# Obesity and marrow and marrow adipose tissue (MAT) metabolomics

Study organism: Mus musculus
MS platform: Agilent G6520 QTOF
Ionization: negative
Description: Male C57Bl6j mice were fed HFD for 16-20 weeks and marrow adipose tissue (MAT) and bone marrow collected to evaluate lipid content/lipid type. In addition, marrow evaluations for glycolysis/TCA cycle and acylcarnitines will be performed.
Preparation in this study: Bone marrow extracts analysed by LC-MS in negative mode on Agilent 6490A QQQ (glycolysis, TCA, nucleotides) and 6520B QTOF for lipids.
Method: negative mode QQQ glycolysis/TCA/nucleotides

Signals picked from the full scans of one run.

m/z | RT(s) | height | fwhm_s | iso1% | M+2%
603.273 | 114 | 4.5e3 | 35 | 32 | -
641.303 | 114 | 4.4e3 | 25 | - | -
581.285 | 114 | 4.4e3 | 19 | - | -
517.239 | 114 | 4.1e3 | 7 | - | -
519.239 | 114 | 3.9e3 | 14 | - | -
639.314 | 114 | 3.9e3 | 26 | 40 | -
473.227 | 114 | 3.0e3 | 13 | - | -
403.194 | 114 | 3.0e3 | 18 | - | -
651.309 | 114 | 2.9e3 | 15 | 36 | -
605.301 | 114 | 2.9e3 | 11 | 34 | 91
357.186 | 114 | 2.8e3 | 8 | - | -
551.266 | 114 | 2.8e3 | 15 | - | -
437.194 | 114 | 2.7e3 | 29 | - | -
419.209 | 114 | 2.6e3 | 13 | - | -
535.252 | 114 | 2.5e3 | 15 | - | -
345.156 | 114 | 2.4e3 | 10 | - | -
397.167 | 114 | 2.4e3 | 7 | - | -
533.258 | 114 | 2.4e3 | 11 | - | -
709.348 | 114 | 2.1e3 | 9 | - | -
735.353 | 114 | 2.0e3 | 12 | - | -
560.260 | 114 | 1.8e3 | 17 | - | -
807.384 | 114 | 1.8e3 | 22 | - | -
283.267 | 115 | 3.1e4 | 13 | 20 | 4
447.224 | 115 | 5.0e3 | 15 | - | -
505.256 | 115 | 4.4e3 | 14 | 26 | -
445.201 | 115 | 4.2e3 | 8 | - | -
417.324 | 115 | 3.8e3 | 14 | - | -
116.909 | 115 | 3.0e3 | 11 | - | -
637.322 | 115 | 2.8e3 | 12 | - | -
705.328 | 115 | 2.8e3 | 20 | - | -
661.312 | 115 | 2.7e3 | 14 | - | -
395.161 | 115 | 2.4e3 | 12 | - | -
600.280 | 115 | 2.1e3 | 29 | - | -
271.124 | 115 | 2.1e3 | 9 | - | -
500.228 | 115 | 1.9e3 | 10 | - | -
108.998 | 116 | 1.4e4 | 14 | - | -
463.224 | 116 | 4.7e3 | 11 | - | -
521.255 | 116 | 4.4e3 | 14 | 34 | -
579.287 | 116 | 3.7e3 | 14 | 29 | -
429.193 | 116 | 3.4e3 | 6 | - | -
449.221 | 116 | 3.3e3 | 10 | - | -
459.206 | 116 | 2.7e3 | 10 | - | -
241.113 | 116 | 2.7e3 | 13 | - | -
118.906 | 116 | 2.6e3 | 14 | - | -
761.357 | 116 | 2.3e3 | 19 | - | -
355.163 | 116 | 2.0e3 | 10 | - | -
359.184 | 116 | 1.8e3 | 6 | - | -
393.191 | 116 | 1.8e3 | 10 | - | -
315.148 | 116 | 1.7e3 | 13 | - | -
331.162 | 116 | 1.7e3 | 7 | - | -
59.015 | 117 | 5.6e3 | 14 | - | -
439.182 | 117 | 5.3e3 | 34 | - | -
155.073 | 117 | 4.4e3 | 13 | - | -
503.238 | 117 | 4.3e3 | 5 | - | -
433.217 | 117 | 4.2e3 | 12 | - | -
373.189 | 117 | 3.9e3 | 9 | - | -
593.272 | 117 | 2.9e3 | 20 | - | -
465.222 | 117 | 2.8e3 | 9 | - | -
549.278 | 117 | 2.8e3 | 8 | - | -
371.160 | 117 | 2.5e3 | 17 | - | -
317.164 | 117 | 2.5e3 | 11 | - | -
507.245 | 117 | 2.4e3 | 21 | - | -
139.077 | 117 | 2.0e3 | 13 | - | -
299.164 | 117 | 1.9e3 | 11 | - | -
692.316 | 117 | 1.9e3 | 9 | - | -
347.175 | 117 | 1.8e3 | 10 | - | -
369.153 | 117 | 1.8e3 | 9 | - | -
329.159 | 118 | 2.3e3 | 7 | - | -
185.085 | 118 | 1.9e3 | 13 | - | -
169.089 | 118 | 1.8e3 | 15 | - | -
76.971 | 118 | 1.7e3 | 13 | - | -
225.115 | 118 | 1.7e3 | 13 | - | -
123.014 | 119 | 4.9e3 | 11 | - | -
333.160 | 119 | 3.3e3 | 16 | - | -
375.185 | 119 | 2.8e3 | 15 | - | -
421.197 | 119 | 2.0e3 | 13 | - | -
273.137 | 119 | 1.7e3 | 12 | - | -
197.810 | 120 | 5.6e3 | 11 | - | -
113.062 | 120 | 4.3e3 | 14 | - | -
195.813 | 121 | 4.0e3 | 12 | - | -
199.807 | 121 | 2.5e3 | 15 | - | -
409.176 | 122 | 3.1e3 | 24 | - | -
563.262 | 122 | 2.4e3 | 8 | - | -
617.274 | 123 | 9.8e3 | 28 | 32 | -
425.169 | 123 | 7.4e3 | 27 | - | -
483.209 | 123 | 7.4e3 | 29 | - | -
258.924 | 123 | 6.1e3 | 10 | - | -
411.168 | 123 | 3.9e3 | 12 | - | -
381.143 | 123 | 3.8e3 | 28 | - | -
397.161 | 123 | 2.9e3 | 15 | - | -
407.193 | 123 | 2.8e3 | 30 | 28 | -
312.911 | 123 | 2.8e3 | 8 | - | -
365.144 | 123 | 2.3e3 | 14 | - | -
484.222 | 123 | 2.2e3 | 21 | - | -
270.801 | 123 | 2.2e3 | 7 | - | -
245.045 | 123 | 2.2e3 | 18 | - | -
692.311 | 123 | 2.1e3 | 16 | - | -
358.155 | 123 | 1.9e3 | 14 | - | -
332.920 | 123 | 1.8e3 | 12 | - | -
637.305 | 123 | 1.8e3 | 7 | - | -
499.209 | 124 | 9.9e3 | 26 | - | -
559.251 | 124 | 7.9e3 | 33 | - | -
427.177 | 124 | 7.3e3 | 29 | 23 | -
485.215 | 124 | 7.2e3 | 33 | - | -
471.209 | 124 | 5.2e3 | 25 | - | -
489.221 | 124 | 3.4e3 | 4 | - | -
357.142 | 124 | 3.2e3 | 13 | - | -
367.139 | 124 | 3.1e3 | 18 | - | -
268.804 | 124 | 2.9e3 | 9 | - | -
500.220 | 124 | 2.7e3 | 18 | - | -
263.056 | 124 | 2.5e3 | 14 | - | -
134.896 | 125 | 5.3e4 | 16 | - | -
247.044 | 125 | 2.5e4 | 15 | 14 | -
136.893 | 125 | 1.8e4 | 17 | 12 | -
429.186 | 125 | 6.7e3 | 16 | - | -
441.179 | 125 | 5.9e3 | 32 | 31 | -
369.142 | 125 | 4.1e3 | 13 | 28 | -
261.059 | 126 | 5.6e3 | 15 | - | -
372.145 | 126 | 2.8e3 | 13 | - | -
401.161 | 126 | 2.8e3 | 4 | - | -
353.135 | 126 | 2.3e3 | 7 | - | -
92.929 | 126 | 1.9e3 | 8 | - | -
501.216 | 127 | 1.2e4 | 24 | 25 | -
329.105 | 127 | 5.1e3 | 10 | - | -
413.174 | 127 | 3.9e3 | 18 | 30 | 109
373.151 | 127 | 3.4e3 | 12 | - | -
331.107 | 127 | 3.1e3 | 11 | - | -
325.116 | 127 | 2.1e3 | 10 | - | -
249.036 | 128 | 1.1e4 | 12 | 12 | -
691.310 | 128 | 5.9e3 | 26 | - | -
547.250 | 128 | 3.3e3 | 11 | - | -
388.145 | 128 | 3.3e3 | 16 | - | -
355.148 | 128 | 3.2e3 | 13 | - | -
132.903 | 128 | 3.1e3 | 16 | - | -
539.254 | 128 | 2.7e3 | 5 | 31 | -
433.185 | 128 | 1.9e3 | 8 | - | -
527.246 | 129 | 4.1e3 | 7 | - | -
470.245 | 129 | 2.4e3 | 6 | - | -
507.230 | 129 | 2.1e3 | 7 | - | -
194.908 | 130 | 4.9e3 | 15 | - | -
555.254 | 130 | 3.3e3 | 6 | - | -
315.118 | 130 | 3.3e3 | 13 | - | -
128.036 | 130 | 2.2e3 | 16 | - | -
504.222 | 130 | 1.9e3 | 12 | - | -
432.186 | 130 | 1.7e3 | 11 | - | -
135.896 | 131 | 6.4e3 | 16 | - | -
631.282 | 131 | 6.1e3 | 27 | - | -
371.151 | 131 | 6.0e3 | 14 | - | -
383.150 | 131 | 4.7e3 | 17 | - | -
453.178 | 131 | 3.5e3 | 6 | - | -
158.914 | 131 | 2.9e3 | 11 | - | -
417.176 | 131 | 2.2e3 | 10 | 38 | -
118.930 | 131 | 2.1e3 | 13 | - | -
116.930 | 132 | 5.6e4 | 12 | - | -
621.323 | 132 | 3.7e4 | 13 | 38 | 42
585.346 | 132 | 2.6e4 | 13 | 41 | 11
313.114 | 132 | 3.9e3 | 13 | 18 | -
597.291 | 132 | 2.5e3 | 8 | - | -
160.913 | 132 | 2.4e3 | 12 | - | -
491.223 | 132 | 1.8e3 | 10 | - | -
430.190 | 132 | 1.7e3 | 16 | - | -
573.246 | 133 | 7.8e3 | 31 | 32 | -
117.930 | 133 | 6.6e3 | 13 | - | -
487.216 | 133 | 5.9e3 | 13 | - | -
483.215 | 133 | 3.8e3 | 7 | - | -
481.224 | 133 | 3.5e3 | 9 | - | -
114.935 | 133 | 3.3e3 | 12 | - | -
955.979 | 133 | 2.8e3 | 13 | - | -
560.255 | 133 | 2.5e3 | 14 | - | -
100.934 | 133 | 2.3e3 | 10 | - | -
575.251 | 134 | 1.1e4 | 15 | 29 | 76
387.150 | 134 | 9.7e3 | 16 | - | -
443.179 | 134 | 7.9e3 | 17 | - | -
457.189 | 134 | 6.8e3 | 31 | - | -
431.181 | 134 | 6.1e3 | 13 | 22 | -
561.251 | 134 | 5.8e3 | 15 | 35 | 101
389.153 | 134 | 5.2e3 | 13 | - | -
589.252 | 134 | 4.7e3 | 13 | 41 | -
477.215 | 134 | 3.3e3 | 15 | - | -
583.300 | 134 | 2.9e3 | 8 | - | -
731.354 | 134 | 2.3e3 | 10 | - | -
283.100 | 134 | 2.1e3 | 14 | - | -
467.226 | 134 | 2.0e3 | 7 | - | -
386.153 | 134 | 1.7e3 | 13 | - | -
719.336 | 134 | 1.7e3 | 17 | - | -
461.188 | 135 | 1.3e4 | 5 | - | -
519.225 | 135 | 1.1e4 | 9 | 30 | -
535.225 | 135 | 1.1e4 | 5 | - | -
517.216 | 135 | 1.1e4 | 15 | 26 | -
649.290 | 135 | 1.1e4 | 5 | 30 | 71
593.261 | 135 | 1.0e4 | 5 | 25 | -
445.189 | 135 | 1.0e4 | 15 | - | -
591.254 | 135 | 9.9e3 | 5 | - | -
533.222 | 135 | 8.3e3 | 7 | 28 | -
459.187 | 135 | 7.6e3 | 16 | - | -
505.220 | 135 | 7.5e3 | 14 | 22 | 44
633.287 | 135 | 7.2e3 | 16 | - | -
607.260 | 135 | 7.0e3 | 5 | - | -
579.258 | 135 | 7.0e3 | 4 | 27 | -
665.293 | 135 | 6.8e3 | 5 | 30 | 101
647.284 | 135 | 6.7e3 | 10 | 33 | -
401.159 | 135 | 6.7e3 | 6 | - | -
463.195 | 135 | 6.6e3 | 7 | 21 | -
589.257 | 135 | 6.3e3 | 18 | 30 | -
609.263 | 135 | 6.3e3 | 5 | - | -
531.230 | 135 | 6.2e3 | 14 | - | -
475.199 | 135 | 6.1e3 | 5 | - | -
635.289 | 135 | 6.0e3 | 9 | 30 | 78
343.121 | 135 | 6.0e3 | 10 | - | -
653.294 | 135 | 5.9e3 | 4 | - | -
723.326 | 135 | 5.8e3 | 5 | 38 | 69
521.233 | 135 | 5.4e3 | 6 | 30 | -
549.234 | 135 | 5.4e3 | 4 | - | -
489.216 | 135 | 5.4e3 | 9 | - | -
619.279 | 135 | 5.2e3 | 32 | 36 | -
605.269 | 135 | 5.2e3 | 6 | 35 | -
403.169 | 135 | 5.2e3 | 7 | - | -
447.195 | 135 | 5.1e3 | 13 | 28 | -
707.327 | 135 | 5.1e3 | 6 | 40 | 76
705.321 | 135 | 4.9e3 | 12 | - | -
611.274 | 135 | 4.5e3 | 5 | - | -
663.297 | 135 | 4.3e3 | 6 | - | -
721.319 | 135 | 4.3e3 | 6 | 37 | -
539.262 | 135 | 4.1e3 | 6 | - | -
765.350 | 135 | 4.0e3 | 8 | 39 | 73
669.318 | 135 | 4.0e3 | 5 | - | -
327.123 | 135 | 3.8e3 | 10 | - | -
645.292 | 135 | 3.6e3 | 23 | - | -
677.310 | 135 | 3.6e3 | 16 | - | -
679.308 | 135 | 3.5e3 | 5 | - | -
763.360 | 135 | 3.5e3 | 6 | - | -
693.311 | 135 | 3.4e3 | 16 | 48 | -
739.332 | 135 | 3.4e3 | 6 | - | -
741.336 | 135 | 3.2e3 | 8 | 37 | -
779.360 | 135 | 3.2e3 | 5 | 37 | 85
661.304 | 135 | 3.1e3 | 10 | - | -
737.338 | 135 | 2.9e3 | 7 | - | -
797.362 | 135 | 2.9e3 | 5 | - | -
685.318 | 135 | 2.8e3 | 6 | 40 | -
405.177 | 135 | 2.7e3 | 15 | - | -
553.260 | 135 | 2.7e3 | 12 | - | -
711.329 | 135 | 2.6e3 | 5 | - | -
751.350 | 135 | 2.6e3 | 7 | - | -
479.213 | 135 | 2.6e3 | 16 | - | -
713.339 | 135 | 2.5e3 | 7 | - | -
567.265 | 135 | 2.5e3 | 4 | - | -
735.343 | 135 | 2.5e3 | 7 | 42 | -
753.347 | 135 | 2.5e3 | 6 | - | -
729.348 | 135 | 2.4e3 | 16 | - | -
743.347 | 135 | 2.4e3 | 7 | 50 | -
509.246 | 135 | 2.4e3 | 6 | - | -
783.369 | 135 | 2.4e3 | 5 | - | -
525.253 | 135 | 2.3e3 | 7 | - | -
777.363 | 135 | 2.3e3 | 6 | - | -
821.390 | 135 | 2.2e3 | 4 | - | -
699.329 | 135 | 2.1e3 | 8 | - | -
759.355 | 135 | 2.1e3 | 4 | - | -
361.131 | 135 | 2.0e3 | 9 | - | -
799.377 | 135 | 2.0e3 | 5 | - | -
801.375 | 135 | 1.9e3 | 5 | - | -
805.384 | 135 | 1.8e3 | 12 | - | -
839.387 | 135 | 1.8e3 | 5 | - | -
449.208 | 135 | 1.8e3 | 13 | - | -
785.369 | 135 | 1.7e3 | 7 | - | -
330.922 | 136 | 5.0e3 | 4 | - | -
153.870 | 136 | 2.8e3 | 20 | - | -
257.927 | 136 | 2.3e3 | 6 | - | -
594.265 | 136 | 2.3e3 | 10 | - | -
793.370 | 136 | 1.7e3 | 8 | - | -
155.868 | 136 | 1.7e3 | 20 | - | -
197.810 | 137 | 7.3e3 | 7 | - | -
195.813 | 137 | 5.5e3 | 7 | - | -
264.161 | 137 | 3.5e3 | 4 | - | -
199.807 | 137 | 3.5e3 | 6 | - | -
744.959 | 137 | 2.0e3 | 5 | - | -
794.955 | 137 | 1.9e3 | 6 | - | -
894.950 | 137 | 1.9e3 | 5 | - | -
162.841 | 138 | 2.3e3 | 27 | - | -
160.843 | 139 | 2.5e3 | 18 | - | -
330.980 | 139 | 2.3e3 | 11 | - | -
430.977 | 139 | 2.0e3 | 14 | - | -
280.986 | 139 | 1.7e3 | 18 | - | -
487.285 | 140 | 3.7e3 | 12 | 30 | -
380.979 | 141 | 2.8e3 | 11 | - | -
130.994 | 141 | 2.1e3 | 34 | - | -
230.988 | 142 | 2.2e3 | 37 | - | -
180.992 | 143 | 1.9e3 | 31 | - | -
473.284 | 145 | 3.0e3 | 7 | - | -
421.230 | 148 | 7.1e4 | 7 | 23 | 8
249.977 | 148 | 3.8e3 | 42 | - | -
411.113 | 150 | 1.8e3 | 15 | - | -
248.975 | 151 | 1.2e5 | 43 | - | -
293.181 | 152 | 3.0e3 | 8 | 21 | -
339.202 | 156 | 6.1e3 | 8 | 24 | -
265.150 | 156 | 4.3e3 | 10 | - | -
285.103 | 158 | 1.9e3 | 92 | 16 | -
325.187 | 159 | 1.4e4 | 8 | 23 | -
283.071 | 159 | 5.5e3 | 7 | - | -
311.171 | 162 | 1.4e4 | 9 | 19 | 9
311.294 | 165 | 1.7e3 | 9 | 22 | -
297.155 | 166 | 4.4e3 | 9 | 16 | -
311.297 | 166 | 1.7e3 | 15 | 22 | -
322.169 | 171 | 4.7e3 | 8 | 25 | -
283.267 | 173 | 8.4e4 | 10 | 19 | 3
345.093 | 175 | 1.9e3 | 44 | - | -
281.251 | 177 | 2.1e4 | 11 | 22 | -
168.991 | 177 | 6.9e3 | 12 | - | -
180.994 | 177 | 1.7e3 | 37 | - | -
251.098 | 178 | 9.0e3 | 10 | 13 | 9
269.251 | 178 | 3.4e3 | 14 | 24 | -
255.235 | 181 | 5.5e4 | 12 | 19 | 2
297.247 | 183 | 1.8e3 | 16 | 26 | -
134.049 | 184 | 3.4e3 | 18 | - | -
253.220 | 185 | 3.9e3 | 12 | 18 | -
391.021 | 185 | 2.2e3 | 41 | - | -
591.304 | 185 | 1.7e3 | 30 | - | -
245.046 | 186 | 1.7e4 | 42 | 13 | -
241.219 | 188 | 3.3e3 | 16 | - | -
313.043 | 188 | 1.8e3 | 45 | - | -
227.204 | 193 | 6.9e3 | 12 | 20 | -
330.925 | 193 | 1.8e3 | 23 | - | -
209.069 | 194 | 4.4e3 | 49 | 11 | -
487.277 | 197 | 1.7e3 | 71 | - | -
119.033 | 198 | 3.1e3 | 44 | - | -
503.265 | 204 | 1.7e3 | 42 | - | -
403.199 | 205 | 4.5e3 | 20 | 23 | -
347.138 | 208 | 2.9e3 | 15 | 22 | -
551.273 | 208 | 2.0e3 | 30 | - | -
199.172 | 210 | 1.2e4 | 14 | 15 | -
477.237 | 210 | 3.9e3 | 27 | 27 | -
153.024 | 211 | 2.6e3 | 13 | - | -
461.247 | 211 | 2.5e3 | 41 | - | -
193.081 | 211 | 2.4e3 | 24 | - | -
447.225 | 213 | 2.1e3 | 26 | - | -
419.198 | 215 | 3.1e3 | 28 | 33 | -
493.233 | 215 | 2.1e3 | 25 | - | -
373.188 | 216 | 1.8e3 | 22 | - | -
421.210 | 218 | 1.7e3 | 10 | - | -
293.179 | 221 | 4.3e3 | 17 | 22 | -
345.156 | 222 | 2.4e3 | 28 | - | -
193.085 | 229 | 3.2e3 | 20 | - | -
171.140 | 232 | 2.4e3 | 27 | - | -
345.093 | 237 | 2.4e3 | 47 | - | -
327.021 | 237 | 1.8e3 | 33 | - | -
285.104 | 240 | 1.8e3 | 203 | - | -
289.131 | 245 | 4.7e3 | 25 | 20 | -
157.125 | 247 | 3.5e3 | 18 | - | -
273.136 | 255 | 1.8e3 | 28 | - | -
268.904 | 259 | 1.7e3 | 189 | - | -
143.109 | 266 | 3.5e3 | 19 | - | -
110.979 | 268 | 2.4e3 | 14 | - | -
327.020 | 271 | 1.8e3 | 12 | - | -
217.110 | 274 | 4.9e3 | 13 | 13 | -
274.055 | 275 | 2.9e3 | 172 | - | -
327.025 | 277 | 1.8e3 | 11 | - | -
229.110 | 281 | 2.4e3 | 16 | - | -
327.020 | 293 | 1.9e3 | 18 | - | -
215.095 | 296 | 2.7e3 | 18 | 13 | -
115.078 | 310 | 4.7e3 | 9 | - | -
215.095 | 312 | 1.7e3 | 7 | - | -
127.078 | 317 | 2.2e3 | 11 | - | -
245.106 | 318 | 4.5e3 | 10 | 17 | -
242.179 | 320 | 2.1e3 | 10 | 23 | -
274.053 | 327 | 2.4e3 | 8 | - | -
143.073 | 329 | 1.9e3 | 7 | - | -
207.071 | 330 | 1.1e4 | 496 | - | -
175.045 | 337 | 2.0e4 | 510 | 14 | -
272.886 | 343 | 3.6e3 | 102 | - | -
121.031 | 346 | 7.0e3 | 8 | 11 | -
327.021 | 346 | 1.7e3 | 64 | - | -
208.073 | 347 | 1.8e3 | 411 | - | -
194.908 | 348 | 4.1e3 | 319 | - | -
129.057 | 351 | 2.2e3 | 11 | - | -
327.019 | 378 | 1.8e3 | 17 | - | -
136.893 | 381 | 3.3e3 | 345 | - | -
330.922 | 384 | 2.6e3 | 39 | - | -
623.323 | 386 | 2.7e3 | 24 | - | -
621.324 | 387 | 6.6e3 | 43 | - | -
261.059 | 387 | 3.8e3 | 303 | - | -
356.997 | 387 | 2.1e3 | 38 | - | -
314.909 | 388 | 2.1e3 | 78 | - | -
316.066 | 388 | 1.9e3 | 56 | - | -
134.896 | 389 | 8.5e3 | 431 | - | -
263.057 | 389 | 1.9e3 | 83 | - | -
247.043 | 390 | 2.3e4 | 628 | 14 | -
330.922 | 451 | 1.7e3 | 26 | 31 | -
285.103 | 463 | 1.8e3 | 79 | - | -
330.924 | 487 | 1.7e3 | 74 | - | -
276.053 | 544 | 2.1e3 | 109 | - | -
141.018 | 561 | 1.9e3 | 155 | - | -
250.042 | 563 | 1.7e3 | 71 | - | -
256.239 | 566 | 2.0e3 | 362 | - | -
276.052 | 570 | 2.4e3 | 137 | - | -
345.093 | 573 | 5.4e3 | 570 | - | -
250.984 | 573 | 2.0e3 | 101 | - | -
330.924 | 573 | 1.7e3 | 126 | - | -
274.055 | 574 | 5.5e3 | 344 | - | -
339.037 | 574 | 3.5e3 | 597 | - | -
341.036 | 578 | 1.8e3 | 239 | - | -
316.066 | 587 | 2.4e3 | 339 | - | -
